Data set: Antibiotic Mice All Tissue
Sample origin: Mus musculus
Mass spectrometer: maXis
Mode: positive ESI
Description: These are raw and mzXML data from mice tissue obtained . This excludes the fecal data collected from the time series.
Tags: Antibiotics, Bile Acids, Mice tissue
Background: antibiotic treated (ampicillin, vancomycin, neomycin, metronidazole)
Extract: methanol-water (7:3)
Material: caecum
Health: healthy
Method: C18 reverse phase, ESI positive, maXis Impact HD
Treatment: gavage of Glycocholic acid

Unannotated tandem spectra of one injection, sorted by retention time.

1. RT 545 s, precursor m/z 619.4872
{"mz_array": [540.0068, 477.9915, 558.0172, 125.9914, 393.9670, 476.0041, 353.9546, 617.4818, 413.9888, 619.4919, 291.9355, 331.9529, 269.9433, 319.2021, 351.9525, 435.9821, 131.9569, 329.2274, 337.2285, 455.9884, 163.0723, 415.9816, 358.3576, 155.1106, 285.2505, 305.9590, 329.9434, 204.1885], "intensity_array": [100, 34, 26, 19, 17, 17, 13, 13, 11, 10, 9, 9, 9, 9, 8, 8, 7, 7, 7, 7, 7, 7, 7, 7, 7, 7, 7, 7]}

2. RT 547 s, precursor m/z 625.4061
{"mz_array": [622.0282, 623.0325, 540.0118, 477.9891, 455.9913, 393.9700, 558.0221, 449.3728, 333.9575, 371.1097, 351.9605, 475.9894, 274.9274, 171.1061, 97.0284], "intensity_array": [100, 41, 16, 9, 7, 7, 7, 6, 5, 5, 5, 4, 4, 4, 4]}

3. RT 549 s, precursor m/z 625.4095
{"mz_array": [622.0317, 623.0230, 621.9727, 477.9852, 540.0101, 558.0179, 415.9701, 475.9874, 331.9384, 539.9207, 247.9248, 248.9754, 541.0035, 395.9664, 413.9537], "intensity_array": [100, 34, 14, 14, 10, 7, 6, 6, 4, 4, 4, 4, 4, 4, 4]}

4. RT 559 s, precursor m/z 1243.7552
{"mz_array": [366.1382, 204.0867, 367.1433, 186.0806, 368.1489, 536.5104], "intensity_array": [100, 28, 24, 9, 5, 4]}

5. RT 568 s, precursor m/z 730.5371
{"mz_array": [184.0695, 185.0734, 621.5044, 124.9997, 589.3812, 133.1062, 383.2714], "intensity_array": [100, 12, 7, 6, 6, 6, 6]}

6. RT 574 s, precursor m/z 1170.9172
{"mz_array": [397.3801, 398.3823, 599.4214, 397.3103, 594.4615, 180.0816, 233.2172], "intensity_array": [100, 35, 29, 8, 7, 5, 5]}

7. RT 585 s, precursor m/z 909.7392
{"mz_array": [279.2291, 297.2397, 577.4952, 280.2341, 578.4760, 315.2512, 298.2445, 137.1310, 316.2583, 147.1192, 577.4203, 261.2319, 151.1469, 135.1150, 195.1832, 179.1436, 223.1694, 165.1157, 262.2131, 197.1314, 428.3189, 579.4597, 291.1237], "intensity_array": [100, 62, 27, 17, 13, 10, 9, 9, 9, 7, 7, 6, 5, 5, 5, 5, 5, 4, 4, 4, 4, 4, 4]}

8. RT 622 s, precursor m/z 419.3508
{"mz_array": [153.0529, 154.0613, 251.0757, 297.2543, 141.0555, 362.1607], "intensity_array": [100, 13, 10, 5, 4, 4]}

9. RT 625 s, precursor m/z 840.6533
{"mz_array": [840.6553, 664.6177, 282.2752, 177.0550, 682.6270, 683.6384, 646.5969, 142.9344, 597.4763, 682.6937, 600.5306, 599.4957, 242.1961, 119.0870, 243.1518, 127.0759, 658.4926, 81.0707, 679.4983, 277.2008], "intensity_array": [100, 31, 20, 11, 9, 8, 7, 7, 7, 7, 6, 6, 6, 6, 6, 6, 6, 6, 5, 5]}

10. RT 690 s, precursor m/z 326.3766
{"mz_array": [186.2221, 326.3793, 187.2262], "intensity_array": [100, 60, 19]}

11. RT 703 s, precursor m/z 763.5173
{"mz_array": [101.0706, 176.0630, 102.0685, 158.1149, 331.2078, 761.5403, 175.1300, 627.3163, 313.1783, 313.2791, 381.0163, 725.4182], "intensity_array": [100, 13, 13, 7, 7, 7, 6, 6, 6, 6, 5, 5]}

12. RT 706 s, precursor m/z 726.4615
{"mz_array": [685.4352, 686.4423, 687.4448], "intensity_array": [100, 47, 14]}

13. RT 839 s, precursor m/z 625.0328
{"mz_array": [622.0298, 623.0338, 540.0027, 477.9922, 558.0187], "intensity_array": [100, 26, 13, 7, 5]}

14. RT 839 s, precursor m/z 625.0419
{"mz_array": [622.0278, 623.0307, 540.0067, 477.9906, 558.0165, 475.9963], "intensity_array": [100, 26, 13, 6, 5, 4]}
